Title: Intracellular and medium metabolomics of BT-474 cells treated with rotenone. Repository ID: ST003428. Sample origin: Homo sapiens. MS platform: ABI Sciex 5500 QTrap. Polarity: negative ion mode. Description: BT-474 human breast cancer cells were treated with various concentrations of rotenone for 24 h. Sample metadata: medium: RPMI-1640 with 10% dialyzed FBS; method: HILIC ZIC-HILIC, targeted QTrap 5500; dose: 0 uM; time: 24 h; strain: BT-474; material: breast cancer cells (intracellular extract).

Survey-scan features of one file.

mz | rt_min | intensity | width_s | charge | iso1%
269.249 | 1.45 | 2.3e4 | 20 | - | -
253.217 | 1.54 | 1.1e5 | 21 | - | -
255.230 | 1.56 | 5.3e5 | 20 | - | -
227.202 | 1.57 | 3.8e4 | 19 | - | -
78.960 | 1.61 | 2.6e4 | 6 | - | -
78.960 | 1.61 | 2.1e4 | 9 | - | -
93.035 | 1.62 | 2.6e5 | 5 | - | -
195.045 | 1.62 | 1.7e5 | 5 | - | -
78.960 | 1.62 | 3.1e4 | 6 | - | -
88.052 | 1.71 | 9.3e4 | 13 | - | -
78.960 | 1.93 | 1.1e3 | 7 | - | -
93.035 | 2.75 | 1.8e6 | 4 | - | -
195.045 | 2.75 | 1.1e6 | 4 | - | -
88.052 | 2.77 | 3.1e6 | 3 | - | -
59.014 | 2.78 | 8.0e5 | 120 | - | -
73.030 | 2.78 | 4.9e5 | 11 | - | -
78.960 | 2.78 | 5.0e4 | 5 | - | -
78.960 | 2.78 | 4.2e4 | 7 | - | -
78.960 | 2.80 | 4.9e4 | 8 | - | -
71.014 | 2.94 | 3.1e5 | 17 | - | -
87.009 | 2.96 | 2.1e5 | 18 | - | -
78.960 | 3.50 | 2.3e3 | 12 | - | -
44.998 | 3.73 | 9.3e5 | 120 | - | -
147.045 | 3.84 | 9.0e5 | 17 | - | -
78.960 | 4.08 | 1.2e3 | 20 | - | -
408.011 | 4.27 | 8.0e2 | 4 | - | -
78.960 | 4.32 | 1.8e3 | 6 | - | -
78.960 | 4.43 | 1.2e3 | 4 | - | -
78.960 | 4.46 | 2.0e4 | 4 | - | -
78.960 | 4.53 | 2.0e4 | 3 | - | -
78.960 | 4.63 | 2.4e4 | 3 | - | -
78.960 | 4.67 | 4.2e4 | 2 | - | -
408.011 | 4.67 | 2.2e4 | 6 | - | -
78.960 | 4.70 | 5.8e4 | 4 | - | -
78.960 | 4.74 | 6.6e4 | 7 | - | -
408.011 | 4.74 | 2.5e4 | 6 | - | -
408.011 | 4.81 | 1.9e3 | 3 | - | -
78.960 | 4.89 | 2.2e5 | 5 | - | -
408.011 | 4.89 | 1.3e4 | 4 | - | -
78.960 | 4.92 | 3.7e5 | 3 | - | -
408.011 | 4.92 | 2.4e4 | 3 | - | -
408.011 | 4.95 | 3.1e4 | 3 | - | -
78.960 | 4.97 | 4.7e5 | 3 | - | -
78.960 | 4.98 | 4.8e5 | 3 | - | -
408.011 | 5.00 | 4.0e4 | 4 | - | -
78.960 | 5.03 | 4.3e5 | 5 | - | -
408.011 | 5.03 | 2.6e4 | 4 | - | -
78.960 | 5.09 | 1.8e5 | 4 | - | -
408.011 | 5.09 | 3.1e3 | 9 | - | -
408.011 | 5.11 | 2.8e3 | 11 | - | -
87.009 | 5.24 | 2.4e5 | 20 | - | -
408.011 | 5.37 | 2.9e3 | 4 | - | -
408.011 | 5.39 | 3.9e3 | 4 | - | -
78.960 | 5.42 | 1.9e4 | 5 | - | -
408.011 | 5.42 | 8.3e3 | 3 | - | -
78.960 | 5.44 | 1.9e4 | 4 | - | -
408.011 | 5.48 | 2.4e4 | 4 | - | -
408.011 | 5.49 | 3.4e4 | 4 | - | -
272.900 | 5.49 | 3.0e2 | 9 | - | -
78.960 | 5.53 | 1.5e5 | 3 | - | -
408.011 | 5.55 | 7.1e4 | 5 | - | -
78.960 | 5.56 | 2.9e5 | 9 | - | -
408.011 | 5.56 | 1.2e5 | 12 | - | -
408.011 | 5.58 | 1.2e5 | 3 | - | -
408.011 | 5.63 | 9.8e4 | 4 | - | -
78.960 | 5.63 | 2.0e3 | 7 | - | -
78.960 | 5.69 | 3.3e5 | 9 | - | -
408.011 | 5.71 | 3.9e4 | 4 | - | -
78.960 | 5.72 | 8.2e4 | 6 | - | -
78.960 | 5.74 | 4.9e4 | 4 | - | -
408.011 | 5.80 | 1.1e4 | 6 | - | -
79.957 | 5.85 | 8.0e2 | 6 | - | -
408.011 | 5.86 | 5.8e3 | 6 | - | -
78.960 | 5.90 | 1.2e4 | 4 | - | -
120.012 | 5.92 | 3.5e4 | 21 | - | -
78.960 | 5.92 | 1.2e4 | 4 | - | -
408.011 | 5.92 | 4.8e3 | 5 | - | -
78.960 | 5.94 | 7.8e3 | 5 | - | -
78.960 | 5.99 | 1.0e4 | 10 | - | -
78.960 | 6.05 | 1.9e4 | 5 | - | -
408.011 | 6.05 | 2.9e3 | 7 | - | -
408.011 | 6.05 | 2.4e3 | 5 | - | -
78.960 | 6.08 | 4.7e4 | 5 | - | -
272.900 | 6.10 | 1.0e6 | 12 | - | -
78.960 | 6.10 | 5.5e4 | 10 | - | -
408.011 | 6.12 | 9.3e3 | 5 | - | -
78.960 | 6.14 | 9.9e4 | 4 | - | -
408.011 | 6.14 | 7.8e3 | 9 | - | -
78.960 | 6.16 | 8.9e4 | 9 | - | -
408.011 | 6.21 | 9.5e3 | 5 | - | -
78.960 | 6.24 | 4.8e4 | 5 | - | -
87.009 | 6.27 | 5.5e4 | 14 | - | -
408.011 | 6.27 | 3.5e4 | 5 | - | -
78.960 | 6.29 | 1.5e5 | 6 | - | -
88.040 | 6.31 | 5.0e6 | 4 | - | -
408.011 | 6.31 | 7.9e4 | 4 | - | -
88.040 | 6.33 | 4.7e6 | 5 | - | -
78.960 | 6.33 | 2.7e5 | 6 | - | -
408.011 | 6.35 | 1.1e5 | 5 | - | -
102.056 | 6.39 | 1.3e7 | 13 | - | -
